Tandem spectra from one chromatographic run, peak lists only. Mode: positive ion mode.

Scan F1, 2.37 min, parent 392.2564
ions = [(85.038, 116), (86.104, 999), (120.086, 138), (121.086, 166), (123.085, 166), (127.056, 106), (128.010, 132), (129.107, 150), (132.097, 128), (140.152, 169), (146.065, 135), (152.072, 106), (166.090, 160), (169.113, 116), (174.978, 106), (190.051, 106), (194.008, 116), (196.107, 119), (202.016, 103), (212.094, 106), (230.160, 113), (232.102, 125), (240.818, 113), (266.897, 103), (293.104, 132), (305.992, 110), (318.957, 125), (326.006, 106)]

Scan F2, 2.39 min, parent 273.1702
ions = [(81.075, 64), (84.087, 117), (96.040, 62), (97.002, 72), (97.996, 66), (99.008, 70), (114.000, 78), (119.053, 76), (123.088, 101), (128.044, 72), (133.020, 66), (134.103, 66), (137.035, 64), (138.021, 78), (140.995, 72), (157.024, 74), (161.065, 66), (163.119, 82), (164.050, 62), (177.135, 62), (189.035, 64), (198.933, 64), (204.995, 68), (221.068, 72), (234.954, 197), (252.961, 66), (267.916, 68), (273.167, 999)]

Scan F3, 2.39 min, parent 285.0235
ions = [(80.044, 40), (80.056, 79), (81.061, 52), (83.065, 68), (84.025, 34), (84.088, 56), (84.980, 31), (92.057, 999), (93.061, 114), (93.077, 63), (100.996, 33), (105.051, 52), (108.050, 764), (110.067, 89), (111.071, 35), (120.063, 64), (123.087, 53), (126.982, 41), (130.022, 68), (147.078, 48), (156.014, 342), (158.014, 43), (166.062, 37), (215.088, 33), (223.092, 35), (234.960, 45), (261.046, 35), (285.023, 95)]

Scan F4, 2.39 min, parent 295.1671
ions = [(84.051, 80), (84.088, 121), (86.106, 82), (93.052, 483), (95.066, 128), (97.044, 106), (102.977, 84), (119.026, 84), (121.048, 594), (139.055, 999), (140.062, 198), (141.059, 72), (150.983, 145), (156.102, 75), (159.062, 220), (172.961, 84), (173.027, 72), (184.005, 113), (184.042, 72), (184.076, 84), (209.084, 84), (221.087, 77), (230.966, 82), (240.996, 101), (267.027, 104), (275.131, 92), (290.350, 82), (293.139, 87)]

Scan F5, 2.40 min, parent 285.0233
ions = [(80.057, 91), (84.090, 22), (85.060, 19), (88.990, 18), (92.056, 999), (93.062, 36), (96.103, 18), (105.075, 33), (108.051, 643), (109.053, 41), (110.066, 118), (120.060, 34), (120.085, 24), (123.083, 20), (130.022, 48), (131.024, 24), (139.003, 18), (143.982, 20), (147.040, 18), (148.097, 23), (152.961, 24), (156.014, 217), (157.019, 30), (164.039, 19), (181.058, 18), (234.958, 24), (237.000, 78), (273.119, 22)]

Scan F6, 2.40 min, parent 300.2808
ions = [(81.080, 315), (91.062, 134), (95.054, 134), (97.074, 206), (98.984, 210), (100.978, 139), (102.988, 143), (113.069, 139), (115.030, 147), (125.104, 147), (127.078, 139), (133.070, 160), (134.929, 143), (139.079, 164), (140.058, 155), (140.148, 411), (147.106, 264), (153.089, 269), (177.012, 201), (190.966, 210), (209.153, 579), (230.935, 168), (235.169, 999), (243.997, 222), (248.947, 264), (263.732, 206), (275.205, 260), (300.279, 789)]

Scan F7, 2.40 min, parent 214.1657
ions = [(79.028, 242), (81.077, 146), (84.967, 999), (95.092, 156), (97.044, 161), (97.073, 161), (102.978, 399), (103.065, 161), (110.075, 141), (113.022, 626), (116.044, 156), (118.038, 141), (123.083, 156), (124.119, 141), (130.072, 308), (131.032, 262), (142.993, 146), (143.987, 172), (153.026, 177), (157.023, 252), (158.996, 242), (159.016, 146), (165.905, 161), (169.065, 151), (171.033, 172), (176.991, 177), (179.039, 207), (195.135, 192)]

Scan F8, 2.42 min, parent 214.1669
ions = [(75.034, 115), (77.011, 196), (77.047, 115), (78.988, 104), (79.030, 377), (81.040, 115), (84.967, 999), (88.026, 142), (92.055, 142), (93.042, 100), (95.022, 123), (95.038, 111), (97.072, 154), (107.015, 119), (112.973, 92), (116.995, 115), (117.077, 165), (125.993, 177), (133.986, 100), (137.104, 311), (145.045, 96), (166.948, 92), (168.989, 92), (187.971, 96), (190.054, 138), (199.069, 115), (199.115, 127), (214.167, 108)]

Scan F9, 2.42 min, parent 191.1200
ions = [(81.076, 293), (91.062, 999), (105.050, 337), (107.092, 282), (108.087, 608), (113.043, 380), (119.006, 423), (120.032, 456), (120.073, 282), (120.086, 271), (121.089, 358), (134.065, 500), (135.005, 293), (137.099, 315), (139.025, 402), (139.078, 304), (141.008, 326), (144.035, 282), (149.089, 966), (150.096, 652), (154.148, 380), (157.025, 326), (161.968, 315), (163.080, 369), (165.015, 261), (167.035, 380), (186.992, 369), (187.068, 586)]

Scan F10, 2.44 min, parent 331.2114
ions = [(83.095, 45), (86.104, 53), (88.119, 48), (95.094, 74), (107.090, 51), (109.067, 56), (119.009, 48), (120.983, 42), (121.045, 71), (123.084, 51), (133.022, 42), (137.103, 42), (139.057, 48), (160.088, 69), (166.954, 116), (175.986, 53), (189.027, 47), (193.045, 63), (196.087, 45), (212.952, 66), (234.991, 50), (251.922, 69), (263.903, 48), (283.128, 51), (283.893, 42), (311.153, 44), (329.200, 137), (331.212, 999)]

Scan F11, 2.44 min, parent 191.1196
ions = [(84.966, 670), (91.062, 724), (92.956, 263), (95.015, 560), (96.024, 340), (107.003, 252), (107.082, 604), (115.015, 241), (116.055, 263), (121.972, 285), (128.051, 274), (132.088, 362), (133.057, 252), (133.960, 263), (135.002, 252), (135.049, 252), (135.064, 241), (140.914, 230), (144.048, 318), (149.091, 538), (150.098, 999), (162.065, 362), (166.994, 318), (173.002, 549), (173.980, 296), (177.041, 263), (183.079, 252), (191.119, 395)]

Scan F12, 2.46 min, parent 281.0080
ions = [(79.060, 93), (80.056, 55), (84.968, 57), (88.027, 54), (90.984, 69), (91.061, 85), (97.016, 85), (105.078, 55), (121.045, 71), (123.090, 71), (124.071, 55), (130.069, 59), (139.057, 62), (165.025, 85), (166.997, 54), (172.999, 69), (177.016, 426), (189.019, 64), (193.974, 390), (201.089, 55), (204.028, 73), (207.992, 71), (235.003, 999), (236.002, 144), (239.941, 61), (260.920, 57), (263.016, 69), (281.004, 201)]

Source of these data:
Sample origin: Mus musculus
Instrument: impact
Study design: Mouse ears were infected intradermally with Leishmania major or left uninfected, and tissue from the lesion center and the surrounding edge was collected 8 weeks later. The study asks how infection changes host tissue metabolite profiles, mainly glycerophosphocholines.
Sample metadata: material: ear tissue, lesion-adjacent edge or matched edge; treatment: uninfected control; time: 8 weeks post-infection; extract: organic (dichloromethane:methanol 3:1)
Data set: Leishmania major ear infection Apr 2017
Accession: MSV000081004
